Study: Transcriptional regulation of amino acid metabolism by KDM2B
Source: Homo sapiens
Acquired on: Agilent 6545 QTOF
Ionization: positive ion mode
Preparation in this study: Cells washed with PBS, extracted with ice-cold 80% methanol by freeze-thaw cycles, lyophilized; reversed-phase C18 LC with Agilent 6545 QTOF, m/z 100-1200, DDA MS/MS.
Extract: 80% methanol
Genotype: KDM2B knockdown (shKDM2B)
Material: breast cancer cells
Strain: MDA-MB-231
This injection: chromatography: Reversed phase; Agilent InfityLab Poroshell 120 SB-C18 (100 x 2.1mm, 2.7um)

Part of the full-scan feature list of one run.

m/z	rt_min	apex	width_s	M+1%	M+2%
561.032	1.24	2.9e5	3	-	-
378.068	1.24	2.7e5	3	-	-
330.893	1.24	2.7e5	10	-	-
481.018	1.24	2.6e5	3	-	-
560.884	1.24	2.6e5	4	-	-
469.897	1.24	2.4e5	5	-	-
188.035	1.24	2.4e5	3	-	-
671.859	1.24	2.3e5	3	-	-
156.963	1.24	1.9e5	5	-	-
580.719	1.24	1.7e5	7	-	-
331.110	1.25	1.2e6	6	-	-
282.117	1.25	1.1e6	6	-	-
338.985	1.25	9.0e5	5	-	-
173.165	1.25	6.2e5	3	-	-
336.839	1.25	6.0e5	6	-	-
179.063	1.25	4.8e5	5	-	-
560.782	1.25	3.6e5	4	-	-
500.779	1.25	3.1e5	5	-	-
353.092	1.25	2.9e5	5	-	-
522.910	1.25	2.9e5	2	-	-
442.821	1.25	2.4e5	3	-	-
241.970	1.25	2.2e5	5	-	-
571.837	1.25	2.0e5	4	-	-
522.761	1.25	1.9e5	5	-	-
390.998	1.25	1.9e5	3	-	-
299.117	1.25	1.7e5	3	-	-
398.940	1.25	1.5e5	3	-	-
489.114	1.26	6.3e5	5	-	-
181.033	1.26	5.6e5	5	-	-
582.765	1.26	2.6e5	3	-	-
168.032	1.26	2.3e5	5	-	-
452.756	1.26	1.8e5	3	-	-
706.065	1.26	1.7e5	3	-	-
93.055	1.26	1.6e5	7	-	-
176.040	1.28	8.6e5	3	-	-
315.142	1.28	4.9e5	4	-	-
229.129	1.28	3.9e5	3	-	-
426.006	1.28	3.1e5	6	-	-
389.179	1.28	3.0e5	3	-	-
246.133	1.28	3.0e5	6	-	-
332.094	1.29	1.2e6	7	16	-
235.092	1.29	8.6e5	5	-	-
274.017	1.29	6.9e5	3	-	-
511.096	1.29	5.1e5	5	-	-
212.017	1.29	4.7e5	3	-	-
257.074	1.29	4.3e5	6	-	-
173.042	1.29	4.1e5	7	-	-
750.029	1.29	4.1e5	3	-	-
432.693	1.29	4.0e5	5	-	-
404.025	1.29	3.1e5	5	-	-
494.741	1.29	2.9e5	5	-	-
514.678	1.29	2.3e5	6	-	-
516.723	1.29	2.3e5	5	-	-
452.053	1.29	2.0e5	4	-	-
233.063	1.29	1.6e5	8	-	-
230.964	1.29	1.5e5	3	-	-
772.010	1.30	6.0e5	9	-	-
354.076	1.30	5.2e5	5	-	-
172.152	1.30	3.5e5	10	-	-
192.987	1.30	3.1e5	5	-	-
412.035	1.30	2.7e5	5	-	-
111.044	1.30	2.2e5	6	-	-
390.708	1.30	2.2e5	5	-	-
488.654	1.30	2.1e5	4	-	-
384.967	1.30	1.6e5	7	-	-
492.696	1.30	1.6e5	6	-	-
167.031	1.31	6.4e5	8	-	-
196.073	1.31	3.1e5	5	-	-
364.037	1.31	2.6e5	5	-	-
223.012	1.32	9.9e5	4	-	-
222.097	1.32	8.7e5	6	-	-
337.159	1.32	8.4e5	4	-	-
141.066	1.32	8.1e5	5	-	-
103.039	1.32	7.7e5	25	-	-
302.037	1.32	7.7e5	5	-	-
98.060	1.32	4.0e5	5	-	-
212.953	1.32	3.6e5	9	-	-
260.052	1.32	3.6e5	4	-	-
280.970	1.32	3.4e5	3	-	-
253.969	1.32	3.1e5	5	-	-
342.970	1.32	2.9e5	3	-	-
271.039	1.32	2.6e5	5	-	-
315.970	1.32	2.4e5	5	-	-
275.951	1.32	2.4e5	4	-	-
248.998	1.32	2.3e5	5	-	-
359.996	1.32	1.8e5	3	-	-
338.929	1.32	1.7e5	3	-	-
217.993	1.32	1.7e5	4	-	-
255.966	1.32	1.7e5	3	-	-
892.288	1.32	1.6e5	6	-	-
161.092	1.33	1.6e6	4	-	-
276.118	1.33	1.1e6	5	-	-
163.060	1.33	1.0e6	14	-	-
209.058	1.33	9.3e5	4	-	-
193.131	1.33	5.5e5	5	-	-
264.852	1.33	3.3e5	6	-	-
131.053	1.33	2.7e5	3	-	-
447.988	1.33	1.8e5	6	-	-
207.058	1.33	1.8e5	3	-	-
362.985	1.33	1.7e5	16	-	-
320.082	1.33	1.7e5	5	-	-
177.956	1.33	1.6e5	7	-	-
234.935	1.33	1.5e5	5	-	-
236.071	1.33	1.5e5	4	-	-
232.917	1.33	1.5e5	4	-	-
427.095	1.34	1.1e6	5	-	-
793.993	1.34	6.2e5	9	-	-
186.073	1.34	5.0e5	7	-	-
218.919	1.34	4.3e5	5	-	-
449.076	1.34	4.2e5	5	-	-
448.972	1.34	4.1e5	7	-	-
298.101	1.34	4.0e5	5	-	-
241.079	1.34	3.2e5	4	-	-
471.058	1.34	2.5e5	3	-	-
470.955	1.34	2.4e5	8	-	-
851.949	1.34	2.1e5	7	-	-
105.003	1.34	1.9e5	8	-	-
216.922	1.36	1.2e6	5	-	-
285.068	1.36	4.9e5	5	-	-
119.019	1.36	4.4e5	5	-	-
789.949	1.36	3.6e5	6	-	-
232.024	1.36	3.2e5	8	-	-
214.969	1.36	2.0e5	7	-	-
178.071	1.36	1.9e5	7	-	-
330.139	1.37	1.4e6	4	12	-
263.086	1.37	1.2e6	5	-	-
163.976	1.37	8.9e5	7	-	-
158.964	1.37	8.3e5	3	-	-
731.992	1.37	7.6e5	6	29	33
172.003	1.37	6.2e5	3	-	-
226.951	1.37	5.4e5	4	-	-
351.068	1.37	5.0e5	4	-	-
393.053	1.37	4.8e5	4	-	-
663.041	1.37	3.1e5	3	-	-
611.026	1.37	2.6e5	9	-	-
181.987	1.37	2.6e5	7	-	-
295.102	1.37	2.4e5	4	-	-
690.008	1.37	2.1e5	7	-	-
791.948	1.37	1.9e5	5	-	-
307.051	1.37	1.9e5	5	-	-
455.053	1.37	1.9e5	5	-	-
633.007	1.37	1.9e5	6	-	-
395.049	1.37	1.7e5	3	-	-
742.021	1.37	1.5e5	5	-	-
646.044	1.37	1.5e5	6	-	-
451.011	1.37	1.5e5	3	-	-
189.073	1.38	7.3e5	3	-	-
384.149	1.38	4.2e5	4	-	-
132.958	1.38	3.5e5	7	-	-
190.118	1.38	3.0e5	4	-	-
668.025	1.38	2.5e5	8	-	-
179.630	1.38	1.9e5	5	-	-
441.297	1.38	1.8e5	17	-	-
641.061	1.38	1.7e5	3	-	-
423.063	1.38	1.6e5	3	-	-
652.553	1.38	1.6e5	5	-	-
246.090	1.39	1.4e6	3	-	-
357.249	1.39	6.5e5	5	21	-
360.150	1.39	5.0e5	3	-	-
595.929	1.39	4.0e5	3	-	-
730.237	1.39	3.8e5	4	34	-
589.043	1.39	2.5e5	14	-	-
671.926	1.39	1.6e5	9	-	-
608.089	1.40	1.3e6	6	20	5
238.038	1.40	9.8e5	4	9	-
249.107	1.40	9.1e5	5	-	-
573.949	1.40	7.8e5	10	-	-
569.977	1.40	7.4e5	3	-	-
172.120	1.40	7.3e5	3	22	-
264.137	1.40	6.9e5	4	-	-
299.084	1.40	6.5e5	5	-	-
546.202	1.40	6.1e5	3	21	-
231.097	1.40	5.8e5	6	-	-
343.233	1.40	5.3e5	4	-	-
625.114	1.40	3.4e5	5	-	-
286.104	1.40	2.9e5	3	-	-
216.632	1.40	2.8e5	3	-	-
254.606	1.40	2.3e5	3	-	-
461.009	1.40	2.2e5	3	-	-
527.158	1.40	2.1e5	5	-	-
271.090	1.40	2.0e5	3	-	-
604.043	1.40	1.7e5	3	-	-
301.051	1.40	1.6e5	3	-	-
689.210	1.40	1.6e5	3	-	-
563.229	1.40	1.5e5	3	-	-
104.071	1.41	1.6e6	3	-	-
215.045	1.41	1.4e6	3	-	-
173.092	1.41	1.3e6	3	-	-
255.097	1.41	1.3e6	4	13	-
549.972	1.41	1.2e6	3	13	-
242.077	1.41	8.6e5	3	-	-
877.048	1.41	8.3e5	3	-	-
855.064	1.41	8.1e5	3	-	-
560.079	1.41	7.5e5	3	20	-
222.997	1.41	7.5e5	3	-	-
228.097	1.41	7.1e5	4	-	-
216.030	1.41	7.0e5	4	-	-
526.953	1.41	6.6e5	6	23	-
164.091	1.41	6.1e5	29	-	-
314.084	1.41	6.1e5	3	-	-
